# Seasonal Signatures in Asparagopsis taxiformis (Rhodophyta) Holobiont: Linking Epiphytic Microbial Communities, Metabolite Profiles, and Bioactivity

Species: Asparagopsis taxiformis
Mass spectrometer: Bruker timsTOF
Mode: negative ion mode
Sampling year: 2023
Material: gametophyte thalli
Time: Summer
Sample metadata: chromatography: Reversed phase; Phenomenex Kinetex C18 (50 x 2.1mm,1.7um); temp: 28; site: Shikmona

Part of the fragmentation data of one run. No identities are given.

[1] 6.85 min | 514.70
S (over 50%): [126.90]

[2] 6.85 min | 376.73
S (over 50%): [312.92]

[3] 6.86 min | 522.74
S (over 50%): [126.91]

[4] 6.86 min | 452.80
S (over 50%): [126.91]
M (15 to 50%): [109.03 / 199.05]

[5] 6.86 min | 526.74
S (over 50%): [126.91]
W (up to 15%): [110.54 / 255.95]

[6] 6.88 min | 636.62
S (over 50%): [126.90 / 270.84 / 272.84]
M (15 to 50%): [250.75 / 306.79]

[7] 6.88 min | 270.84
S (over 50%): [188.94]

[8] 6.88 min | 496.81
S (over 50%): [126.90 / 279.92 / 308.96 / 336.95]

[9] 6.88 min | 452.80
S (over 50%): [126.91]
M (15 to 50%): [225.01]

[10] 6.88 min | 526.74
S (over 50%): [126.90]
W (up to 15%): [133.03 / 172.84]

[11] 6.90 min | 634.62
S (over 50%): [270.84 / 272.84]
M (15 to 50%): [126.91 / 268.85 / 364.85]

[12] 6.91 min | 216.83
S (over 50%): [172.84]

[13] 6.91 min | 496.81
S (over 50%): [376.88]

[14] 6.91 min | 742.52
S (over 50%): [126.91 / 216.83 / 276.80 / 376.85 / 536.68]
M (15 to 50%): [104.16 / 214.84]

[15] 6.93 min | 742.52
S (over 50%): [126.90 / 162.84 / 182.83 / 216.83 / 218.83 / 276.80 / 374.85 / 376.85 / 580.68 / 597.31]

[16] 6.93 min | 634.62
S (over 50%): [126.90 / 270.84]
M (15 to 50%): [252.75 / 268.85 / 272.85 / 302.94]

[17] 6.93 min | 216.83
S (over 50%): [172.84]

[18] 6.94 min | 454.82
S (over 50%): [126.90]
W (up to 15%): [121.03]

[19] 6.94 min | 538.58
S (over 50%): [126.91 / 162.10 / 182.02]

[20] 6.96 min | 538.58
S (over 50%): [126.90 / 296.96]

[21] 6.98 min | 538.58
S (over 50%): [126.91]

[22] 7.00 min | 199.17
S (over 50%): [199.17]

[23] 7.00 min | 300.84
S (over 50%): [126.90]

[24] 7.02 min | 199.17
S (over 50%): [199.17]

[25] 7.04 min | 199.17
S (over 50%): [199.17]

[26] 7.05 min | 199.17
S (over 50%): [118.53 / 199.17]

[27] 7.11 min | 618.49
S (over 50%): [126.90]
M (15 to 50%): [254.75 / 377.84]

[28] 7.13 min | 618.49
S (over 50%): [126.90]

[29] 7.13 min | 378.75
S (over 50%): [294.91]

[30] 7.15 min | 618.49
S (over 50%): [126.90]
M (15 to 50%): [193.88]

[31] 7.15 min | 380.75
S (over 50%): [199.13]

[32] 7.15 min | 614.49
S (over 50%): [126.91]
M (15 to 50%): [190.88 / 206.89 / 392.82]

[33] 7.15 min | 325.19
S (over 50%): [325.19]

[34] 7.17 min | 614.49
S (over 50%): [374.84]

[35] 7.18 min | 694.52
S (over 50%): [190.88 / 192.88]
M (15 to 50%): [250.75 / 252.75 / 254.75 / 378.75 / 380.75]
W (up to 15%): [126.91 / 205.89 / 248.75 / 286.82 / 288.82 / 304.74 / 306.75 / 364.72 / 376.75 / 382.75 / 618.48]

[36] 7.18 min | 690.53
S (over 50%): [190.88 / 192.88]
M (15 to 50%): [248.76 / 250.75 / 252.75 / 286.82 / 288.82 / 378.75 / 380.74]
W (up to 15%): [126.91 / 203.89 / 252.84 / 283.80 / 284.83 / 326.19 / 376.75]

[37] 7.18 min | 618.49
S (over 50%): [126.90 / 190.88]

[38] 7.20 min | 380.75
S (over 50%): [294.90]

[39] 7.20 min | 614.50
S (over 50%): [126.91 / 216.84]

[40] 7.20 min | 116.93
S (over 50%): [116.93]

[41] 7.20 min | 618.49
S (over 50%): [126.91]

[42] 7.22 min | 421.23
S (over 50%): [421.23]
M (15 to 50%): [160.96]

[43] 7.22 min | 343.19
S (over 50%): [343.19]

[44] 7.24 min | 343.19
S (over 50%): [343.19]

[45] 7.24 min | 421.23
S (over 50%): [126.91 / 221.14 / 342.94 / 421.23]
M (15 to 50%): [291.10]

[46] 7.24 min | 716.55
S (over 50%): [126.91]
M (15 to 50%): [214.83 / 216.83 / 218.83 / 270.91]
W (up to 15%): [172.84 / 296.76 / 458.76 / 522.67 / 558.61 / 560.60]

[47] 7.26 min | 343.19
S (over 50%): [343.19]
W (up to 15%): [232.14 / 343.15]

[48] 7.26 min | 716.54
S (over 50%): [126.90]
M (15 to 50%): [172.84 / 216.83 / 218.83]
W (up to 15%): [174.84 / 350.83 / 432.76 / 522.67]

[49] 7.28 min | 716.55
S (over 50%): [126.91 / 216.83]
M (15 to 50%): [172.84 / 218.83]
W (up to 15%): [163.00 / 170.85 / 214.83 / 268.91 / 458.75 / 540.67]

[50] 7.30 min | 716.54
S (over 50%): [126.91 / 216.83]
M (15 to 50%): [214.84 / 218.83 / 378.83 / 430.76 / 460.76 / 524.67 / 540.68]

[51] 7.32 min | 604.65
S (over 50%): [126.91]
